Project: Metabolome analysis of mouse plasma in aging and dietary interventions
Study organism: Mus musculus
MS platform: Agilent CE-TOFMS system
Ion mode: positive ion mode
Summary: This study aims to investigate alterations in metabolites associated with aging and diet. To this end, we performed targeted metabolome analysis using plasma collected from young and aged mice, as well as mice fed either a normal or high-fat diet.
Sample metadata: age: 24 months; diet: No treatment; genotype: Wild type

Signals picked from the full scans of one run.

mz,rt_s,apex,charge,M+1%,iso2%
84.959,1556,3.0e3,-,-,-
67.290,1556,2.8e3,-,-,-
67.323,1557,2.5e3,-,-,-
65.836,1557,1.1e4,-,-,-
183.211,1557,2.8e3,-,-,-
425.220,1558,7.2e3,-,-,-
66.422,1559,5.8e3,-,-,-
66.446,1559,5.4e3,-,-,-
66.029,1560,9.1e3,-,-,-
297.245,1561,2.7e3,-,-,-
135.002,1562,5.8e3,-,-,-
83.149,1562,2.8e3,-,-,-
425.213,1565,6.4e3,-,-,-
67.021,1565,3.0e3,-,-,-
182.038,1565,2.6e3,-,-,-
413.331,1565,3.0e3,-,-,-
162.991,1567,3.3e3,-,-,-
67.204,1567,3.0e3,-,-,-
65.818,1569,1.1e4,-,-,-
66.024,1569,8.6e3,-,-,-
67.247,1569,2.7e3,-,-,-
297.239,1569,2.5e3,-,-,-
66.160,1570,1.3e4,-,-,-
134.997,1570,5.7e3,-,-,-
162.995,1570,3.8e3,-,-,-
153.030,1571,7.2e3,-,-,-
425.213,1571,6.2e3,-,-,-
116.997,1571,6.1e3,-,-,-
66.865,1571,3.4e3,-,-,-
84.962,1572,3.1e3,-,-,-
65.968,1573,8.8e3,-,-,-
67.162,1575,3.4e3,-,-,-
66.230,1576,8.1e3,-,-,-
74.136,1577,2.5e3,-,-,-
135.002,1577,5.8e3,-,-,-
182.033,1577,2.8e3,-,-,-
116.986,1578,4.4e3,-,-,-
117.010,1578,2.8e3,-,-,-
67.181,1579,3.3e3,-,-,-
66.992,1579,3.3e3,-,-,-
116.997,1582,5.0e3,-,-,-
297.239,1583,2.7e3,-,-,-
66.024,1583,8.6e3,-,-,-
97.171,1585,5.9e3,-,-,-
107.072,1585,3.9e3,-,-,-
83.149,1585,3.0e3,-,-,-
74.135,1585,2.6e3,-,-,-
116.986,1589,5.6e3,-,-,-
162.991,1589,4.4e3,-,-,-
151.090,1589,4.3e3,-,-,-
134.997,1589,7.6e3,-,-,-
66.926,1589,3.2e3,-,-,-
67.021,1591,3.4e3,-,-,-
457.353,1591,3.2e3,-,-,-
66.182,1591,1.2e4,-,-,-
66.634,1593,4.4e3,-,-,-
51.106,1593,2.8e3,-,-,-
68.072,1593,2.6e3,-,-,-
87.080,1593,2.5e3,-,-,-
107.069,1594,4.3e3,-,-,-
66.700,1596,4.1e3,-,-,-
66.643,1597,4.4e3,-,-,-
297.239,1597,2.6e3,-,-,-
116.997,1597,6.2e3,-,-,-
135.002,1597,5.4e3,-,-,-
162.991,1597,4.6e3,-,-,-
68.017,1599,4.1e3,-,-,-
66.296,1599,6.7e3,-,-,-
67.313,1603,2.6e3,-,-,-
66.319,1603,6.6e3,-,-,-
66.262,1604,7.8e3,-,-,-
68.022,1605,4.2e3,-,-,-
66.822,1605,3.6e3,-,-,-
297.246,1605,2.6e3,-,-,-
64.018,1605,4.5e3,-,-,-
87.080,1605,2.7e3,-,-,-
135.002,1607,6.4e3,-,-,-
66.502,1607,5.2e3,-,-,-
162.990,1607,4.7e3,-,-,-
64.984,1607,2.6e3,-,-,-
83.149,1608,3.0e3,-,-,-
425.220,1609,7.0e3,-,-,-
134.997,1609,6.4e3,-,-,-
66.384,1611,6.3e3,-,-,-
116.996,1615,6.2e3,-,-,-
68.021,1615,3.8e3,-,-,-
135.002,1615,5.7e3,-,-,-
165.059,1615,3.9e3,-,-,-
67.219,1615,3.0e3,-,-,-
65.724,1617,1.5e4,-,-,-
425.213,1617,6.6e3,-,-,-
297.239,1618,2.5e3,-,-,-
66.888,1619,3.4e3,-,-,-
182.033,1621,3.0e3,-,-,-
66.361,1622,6.1e3,-,-,-
67.171,1623,3.5e3,-,-,-
66.160,1624,1.3e4,-,-,-
116.986,1625,4.6e3,-,-,-
66.836,1625,3.7e3,-,-,-
117.010,1625,2.7e3,-,-,-
66.028,1625,8.8e3,-,-,-
425.220,1627,6.9e3,-,-,-
182.038,1627,2.6e3,-,-,-
66.182,1629,1.3e4,-,-,-
134.997,1629,4.6e3,-,-,-
165.004,1630,2.6e3,-,-,-
66.230,1631,8.1e3,-,-,-
183.211,1631,2.5e3,-,-,-
68.021,1632,3.9e3,-,-,-
107.072,1632,3.8e3,-,-,-
87.080,1632,2.6e3,-,-,-
66.549,1633,4.9e3,-,-,-
83.149,1636,3.0e3,-,-,-
97.216,1636,2.8e3,-,-,-
135.002,1637,6.1e3,-,-,-
116.996,1637,6.0e3,-,-,-
162.990,1637,5.0e3,-,-,-
68.017,1637,3.9e3,-,-,-
84.962,1637,3.2e3,-,-,-
66.230,1639,8.1e3,-,-,-
425.220,1639,6.2e3,-,-,-
67.247,1642,2.7e3,-,-,-
74.135,1642,2.5e3,-,-,-
66.159,1643,1.3e4,-,-,-
66.024,1644,8.7e3,-,-,-
297.238,1644,2.5e3,-,-,-
67.200,1645,3.0e3,-,-,-
117.010,1645,3.0e3,-,-,-
97.202,1645,2.7e3,-,-,-
68.021,1647,4.3e3,-,-,-
67.025,1647,3.4e3,-,-,-
66.992,1647,3.1e3,-,-,-
66.794,1648,3.6e3,-,-,-
66.969,1651,3.2e3,-,-,-
182.038,1651,2.5e3,-,-,-
65.963,1653,9.1e3,-,-,-
74.135,1653,2.6e3,-,-,-
165.058,1653,3.7e3,-,-,-
66.277,1654,7.1e3,-,-,-
153.034,1654,5.9e3,-,-,-
116.996,1654,5.7e3,-,-,-
182.033,1654,2.8e3,-,-,-
66.926,1657,3.2e3,-,-,-
65.930,1659,9.8e3,-,-,-
66.530,1659,4.9e3,-,-,-
64.980,1659,2.6e3,-,-,-
61.041,1659,2.5e3,-,-,-
51.106,1660,2.7e3,-,-,-
107.069,1661,3.6e3,-,-,-
66.347,1663,6.2e3,-,-,-
134.996,1663,7.3e3,-,-,-
84.961,1663,3.6e3,-,-,-
116.996,1664,5.8e3,-,-,-
68.075,1664,2.6e3,-,-,-
385.291,1665,2.6e3,-,-,-
84.077,1665,2.6e3,-,-,-
183.211,1665,2.4e3,-,-,-
66.681,1666,4.1e3,-,-,-
66.926,1666,3.3e3,-,-,-
107.072,1667,3.4e3,-,-,-
66.992,1667,3.1e3,-,-,-
97.171,1668,9.1e3,-,-,-
162.990,1669,5.4e3,-,-,-
425.219,1669,6.5e3,-,-,-
83.149,1669,3.2e3,-,-,-
66.262,1670,7.2e3,-,-,-
117.010,1673,2.7e3,-,-,-
182.038,1673,2.7e3,-,-,-
67.021,1673,3.4e3,-,-,-
134.997,1677,4.5e3,-,-,-
66.926,1677,3.2e3,-,-,-
182.033,1677,2.7e3,-,-,-
68.998,1677,5.5e3,-,-,-
116.986,1679,4.9e3,-,-,-
87.080,1680,2.6e3,-,-,-
66.770,1681,3.9e3,-,-,-
107.072,1681,3.9e3,-,-,-
297.245,1681,2.6e3,-,-,-
425.220,1684,6.4e3,-,-,-
182.038,1684,2.9e3,-,-,-
66.794,1685,3.6e3,-,-,-
67.247,1685,2.8e3,-,-,-
158.089,1685,3.3e3,-,-,-
66.024,1687,9.0e3,-,-,-
67.171,1687,3.4e3,-,-,-
67.323,1687,2.5e3,-,-,-
164.991,1687,2.5e3,-,-,-
66.427,1688,5.8e3,-,-,-
68.025,1689,4.1e3,-,-,-
117.010,1689,2.9e3,-,-,-
297.239,1689,2.7e3,-,-,-
135.002,1689,6.8e3,-,-,-
66.160,1691,1.3e4,-,-,-
183.216,1691,2.6e3,-,-,-
164.984,1691,2.5e3,-,-,-
66.794,1692,3.7e3,-,-,-
66.183,1693,1.2e4,-,-,-
162.990,1693,6.4e3,-,-,-
165.013,1693,2.8e3,-,-,-
66.756,1693,3.8e3,-,-,-
179.027,1693,2.7e3,-,-,-
66.028,1695,8.9e3,-,-,-
66.596,1697,4.7e3,-,-,-
64.022,1697,3.7e3,-,-,-
83.149,1698,3.0e3,-,-,-
65.953,1699,9.4e3,-,-,-
67.002,1699,3.0e3,-,-,-
67.361,1699,2.5e3,-,-,-
66.465,1699,5.5e3,-,-,-
487.358,1699,3.1e3,-,-,-
67.025,1701,3.1e3,-,-,-
311.261,1702,3.8e3,-,-,-
385.291,1702,2.7e3,-,-,-
116.986,1703,4.2e3,-,-,-
65.836,1705,1.1e4,-,-,-
117.010,1705,2.9e3,-,-,-
66.024,1706,8.5e3,-,-,-
67.138,1706,4.3e3,-,-,-
162.995,1706,3.8e3,-,-,-
182.033,1706,3.2e3,-,-,-
162.990,1707,4.3e3,-,-,-
66.690,1707,4.0e3,-,-,-
165.059,1707,3.2e3,-,-,-
153.030,1707,7.3e3,-,-,-
116.997,1707,5.5e3,-,-,-
66.258,1709,7.3e3,-,-,-
151.090,1710,4.3e3,-,-,-
97.202,1711,2.5e3,-,-,-
87.079,1711,2.5e3,-,-,-
425.220,1711,6.4e3,1,23,-
66.181,1712,1.3e4,-,-,-
162.991,1713,4.1e3,-,-,-
135.002,1714,6.6e3,-,-,-
425.212,1714,6.1e3,-,-,-
297.239,1714,2.8e3,-,-,-
67.323,1715,2.5e3,-,-,-
66.160,1716,1.3e4,-,-,-
66.446,1716,5.7e3,-,-,-
67.209,1716,3.1e3,-,-,-
67.030,1717,3.4e3,-,-,-
66.024,1719,8.8e3,-,-,-
297.245,1719,2.5e3,-,-,-
182.038,1720,2.8e3,-,-,-
385.290,1720,2.6e3,-,-,-
65.986,1723,8.6e3,-,-,-
117.010,1725,2.7e3,-,-,-
183.211,1725,2.7e3,-,-,-
107.072,1726,4.0e3,-,-,-
64.018,1727,4.7e3,-,-,-
68.019,1727,4.2e3,-,-,-
65.803,1728,1.2e4,-,-,-
68.015,1728,3.7e3,-,-,-
425.219,1729,6.8e3,-,-,-
116.986,1729,4.3e3,-,-,-
83.149,1729,3.1e3,-,-,-
87.080,1729,2.5e3,-,-,-
385.298,1731,2.6e3,-,-,-
66.314,1731,6.5e3,-,-,-
162.990,1731,3.6e3,-,-,-
297.239,1731,2.5e3,-,-,-
74.136,1732,2.5e3,-,-,-
65.836,1733,1.1e4,-,-,-
66.884,1733,3.4e3,-,-,-
182.033,1733,2.8e3,-,-,-
66.028,1733,8.6e3,-,-,-
66.446,1733,5.4e3,-,-,-
116.997,1734,5.1e3,-,-,-
66.277,1736,7.0e3,-,-,-
66.700,1738,3.9e3,-,-,-
65.864,1740,1.1e4,-,-,-
165.059,1741,3.6e3,-,-,-
97.211,1741,2.5e3,-,-,-
116.996,1742,5.1e3,-,-,-
68.020,1745,3.9e3,-,-,-
66.314,1747,6.5e3,-,-,-
165.063,1747,3.5e3,-,-,-
385.291,1747,2.4e3,-,-,-
65.921,1748,1.0e4,-,-,-
66.898,1748,3.2e3,-,-,-
67.276,1748,2.7e3,-,-,-
83.035,1748,2.5e3,-,-,-
87.080,1749,2.8e3,-,-,-
66.028,1749,8.7e3,-,-,-
162.995,1749,4.0e3,-,-,-
162.990,1750,4.1e3,-,-,-
66.160,1751,1.3e4,-,-,-
66.272,1752,7.2e3,-,-,-
97.202,1753,2.5e3,-,-,-
66.249,1755,7.4e3,-,-,-
425.219,1755,7.1e3,-,-,-
66.000,1755,8.7e3,-,-,-
107.069,1756,4.1e3,-,-,-
64.016,1756,3.7e3,-,-,-
297.239,1756,2.7e3,-,-,-
66.413,1757,5.6e3,-,-,-
297.245,1758,2.6e3,-,-,-
67.323,1758,2.5e3,-,-,-
66.785,1759,3.7e3,-,-,-
162.995,1759,5.9e3,-,-,-
165.004,1759,2.5e3,-,-,-
84.962,1760,3.8e3,-,-,-
165.059,1760,3.5e3,-,-,-
111.995,1760,2.6e3,-,-,-
165.063,1761,4.0e3,-,-,-
66.818,1762,3.8e3,-,-,-
65.949,1763,9.6e3,-,-,-
425.213,1763,6.7e3,1,29,-
65.972,1764,8.9e3,-,-,-
64.020,1764,3.9e3,-,-,-
385.291,1765,2.8e3,-,-,-
182.038,1765,2.7e3,-,-,-
182.033,1766,2.8e3,-,-,-
66.606,1767,4.6e3,-,-,-
66.709,1769,4.1e3,-,-,-
66.024,1771,8.9e3,-,-,-
117.010,1771,2.8e3,-,-,-
64.984,1771,2.6e3,-,-,-
66.352,1771,6.1e3,-,-,-
68.019,1771,4.2e3,-,-,-
66.879,1771,3.6e3,-,-,-
116.997,1773,4.9e3,-,-,-
66.160,1774,1.3e4,-,-,-
65.968,1774,9.0e3,-,-,-
66.822,1775,3.6e3,-,-,-
66.950,1775,3.3e3,-,-,-
66.028,1776,8.8e3,-,-,-
64.952,1776,2.6e3,-,-,-
67.285,1777,2.7e3,-,-,-
66.230,1777,9.8e3,-,-,-
97.171,1779,7.5e3,-,-,-
64.980,1780,2.7e3,-,-,-
68.020,1781,3.8e3,-,-,-
66.296,1781,7.0e3,-,-,-
425.220,1782,6.7e3,-,-,-
116.986,1783,5.1e3,-,-,-
117.010,1783,2.9e3,-,-,-
369.301,1783,4.5e3,-,-,-
67.162,1785,3.2e3,-,-,-
64.018,1785,4.3e3,-,-,-
66.997,1785,3.1e3,-,-,-
66.974,1785,3.1e3,-,-,-
65.878,1786,1.0e4,-,-,-
297.245,1786,2.5e3,-,-,-
183.211,1786,2.4e3,-,-,-
66.577,1787,4.7e3,-,-,-
66.160,1789,1.3e4,-,-,-
66.907,1789,3.3e3,-,-,-
116.996,1791,5.4e3,-,-,-
67.021,1792,3.1e3,-,-,-
66.291,1793,6.9e3,-,-,-
66.794,1793,3.8e3,-,-,-
83.149,1793,2.9e3,-,-,-
67.214,1793,2.7e3,-,-,-
135.002,1795,6.8e3,-,-,-
297.245,1796,2.7e3,-,-,-
68.067,1796,2.6e3,-,-,-
66.019,1798,8.5e3,-,-,-
425.213,1799,6.9e3,-,-,-
116.996,1800,5.8e3,-,-,-
116.986,1801,4.0e3,-,-,-
66.206,1802,9.3e3,-,-,-
66.385,1803,6.0e3,-,-,-
66.549,1803,4.9e3,-,-,-
311.254,1803,4.7e3,-,-,-
425.220,1804,6.6e3,-,-,-
66.615,1805,4.8e3,-,-,-
135.002,1805,4.7e3,-,-,-
162.995,1805,3.6e3,-,-,-
64.979,1805,2.8e3,-,-,-
68.023,1806,4.0e3,-,-,-
83.149,1806,2.9e3,-,-,-
182.033,1807,3.2e3,-,-,-
425.213,1808,6.3e3,-,-,-
66.422,1808,5.8e3,-,-,-
68.071,1808,2.6e3,-,-,-
66.160,1809,1.3e4,-,-,-
66.028,1810,8.5e3,-,-,-
425.220,1813,6.4e3,-,-,-
66.230,1813,8.0e3,-,-,-
51.105,1813,2.7e3,-,-,-
74.135,1813,2.7e3,-,-,-
134.997,1816,7.5e3,-,-,-
111.991,1816,2.6e3,-,-,-
66.253,1817,7.8e3,-,-,-
66.427,1819,6.0e3,-,-,-
66.681,1819,4.1e3,-,-,-
65.625,1820,1.8e4,-,-,-
116.986,1821,6.1e3,-,-,-
135.002,1821,5.3e3,-,-,-
117.010,1821,3.5e3,-,-,-
385.291,1822,2.6e3,-,-,-
66.182,1824,1.3e4,-,-,-
134.997,1825,4.2e3,-,-,-
67.016,1825,3.3e3,-,-,-
67.285,1827,2.7e3,-,-,-
66.936,1828,3.1e3,-,-,-
116.996,1829,6.5e3,-,-,-
83.149,1829,3.1e3,-,-,-
66.766,1831,3.9e3,-,-,-
425.220,1831,6.7e3,-,-,-
